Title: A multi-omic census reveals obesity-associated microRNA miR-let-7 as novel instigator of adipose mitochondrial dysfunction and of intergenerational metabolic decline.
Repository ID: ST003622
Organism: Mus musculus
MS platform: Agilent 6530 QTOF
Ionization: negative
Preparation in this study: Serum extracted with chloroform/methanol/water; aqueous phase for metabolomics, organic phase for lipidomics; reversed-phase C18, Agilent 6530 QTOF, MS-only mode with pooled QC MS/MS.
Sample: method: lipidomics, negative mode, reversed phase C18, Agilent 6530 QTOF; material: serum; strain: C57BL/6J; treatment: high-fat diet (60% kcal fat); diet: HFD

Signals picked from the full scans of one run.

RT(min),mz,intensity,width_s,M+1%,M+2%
2.53,221.017,1.3e3,5,-,-
2.53,283.035,1.2e3,7,-,-
2.53,359.004,1.1e3,9,-,-
2.54,224.027,2.3e3,11,-,-
2.54,500.177,1.4e3,17,-,-
2.55,158.942,1.6e3,3,-,-
2.56,269.246,1.5e3,8,-,-
2.56,155.005,1.4e3,4,-,-
2.57,482.153,1.1e3,13,-,-
2.58,335.037,1.2e3,12,-,-
2.58,225.009,1.9e3,5,-,-
2.58,448.178,1.2e3,15,-,-
2.59,300.015,1.2e3,5,-,-
2.59,352.214,1.2e3,11,-,-
2.59,425.261,1.1e3,22,-,-
2.60,441.254,1.4e3,16,-,-
2.60,325.192,1.2e3,6,-,-
2.61,311.176,1.2e3,5,-,-
2.63,197.965,2.3e3,28,-,-
2.63,323.222,2.4e3,6,29,-
2.63,417.321,1.2e3,19,-,-
2.63,588.339,1.2e3,7,-,-
2.63,633.035,1.1e3,17,-,-
2.64,221.015,1.2e3,8,-,-
2.65,456.996,1.7e3,9,-,-
2.65,752.513,1.1e3,5,-,-
2.67,305.218,2.1e3,23,-,-
2.67,291.010,1.6e3,31,-,-
2.67,381.234,1.4e3,38,-,-
2.67,218.935,1.3e3,18,-,-
2.67,359.003,1.1e3,4,-,-
2.68,337.229,2.2e3,22,-,-
2.68,311.173,1.4e3,39,-,-
2.68,712.438,1.3e3,4,43,-
2.68,171.102,1.2e3,7,-,-
2.68,235.136,1.1e3,5,-,-
2.68,485.283,1.1e3,11,-,-
2.68,479.322,3.3e3,4,32,-
2.68,671.268,2.5e3,5,32,40
2.68,709.021,1.2e3,46,-,-
2.69,306.029,1.9e3,51,26,-
2.70,983.009,1.2e3,9,-,-
2.70,300.010,1.2e3,9,-,-
2.70,146.977,1.1e3,6,-,-
2.71,158.941,1.7e3,7,-,-
2.71,431.179,1.1e3,6,-,-
2.73,397.229,2.0e3,45,-,-
2.73,219.007,1.4e3,31,-,-
2.73,778.528,1.8e3,5,-,-
2.73,283.037,1.2e3,7,-,-
2.74,441.254,1.7e3,12,-,-
2.74,523.364,1.5e3,4,-,-
2.74,381.231,1.4e3,6,-,-
2.74,319.233,1.3e3,22,-,-
2.75,422.149,1.5e3,4,-,-
2.76,253.034,1.5e3,24,-,-
2.76,497.291,1.3e3,7,-,-
2.76,771.254,1.3e3,6,-,-
2.77,429.226,1.9e3,6,-,-
2.77,909.466,1.7e3,5,54,-
2.77,579.220,1.4e3,5,-,-
2.77,59.079,3.3e3,4,-,-
2.77,497.214,3.1e3,3,32,-
2.77,739.445,2.9e3,4,66,-
2.77,347.222,2.9e3,6,-,-
2.77,821.456,2.7e3,4,47,-
2.77,337.214,2.6e3,4,-,-
2.77,1200.234,2.5e3,5,47,-
2.77,689.249,2.5e3,7,-,-
2.77,620.367,2.3e3,5,-,-
2.77,883.676,2.3e3,3,61,-
2.77,657.442,2.0e3,5,34,-
2.77,739.516,1.9e3,6,-,-
2.77,965.677,1.9e3,4,76,-
2.77,501.204,1.3e3,4,-,-
2.77,1047.682,1.3e3,4,72,-
2.77,985.452,1.3e3,5,-,-
2.77,555.257,1.2e3,5,-,-
2.77,1041.665,1.1e3,2,-,-
2.78,818.522,2.9e3,5,54,26
2.78,459.220,2.5e3,5,-,-
2.78,903.452,2.3e3,4,40,24
2.78,495.369,2.0e3,5,-,-
2.78,1013.674,1.7e3,4,64,-
2.78,765.235,1.7e3,6,38,-
2.78,541.221,1.6e3,4,-,-
2.78,503.255,1.6e3,5,-,-
2.78,545.213,1.4e3,5,-,-
2.78,433.328,1.2e3,4,-,-
2.78,787.449,1.1e3,4,66,-
2.78,422.246,1.1e3,3,-,-
2.79,677.454,3.3e3,4,47,-
2.79,421.258,2.5e3,2,-,-
2.79,415.306,2.5e3,14,-,-
2.79,931.674,1.5e3,4,63,-
2.79,875.469,1.4e3,5,58,-
2.79,679.442,1.2e3,3,-,-
2.79,511.227,1.2e3,5,-,-
2.79,171.099,1.1e3,9,-,-
2.80,412.215,2.6e3,4,37,-
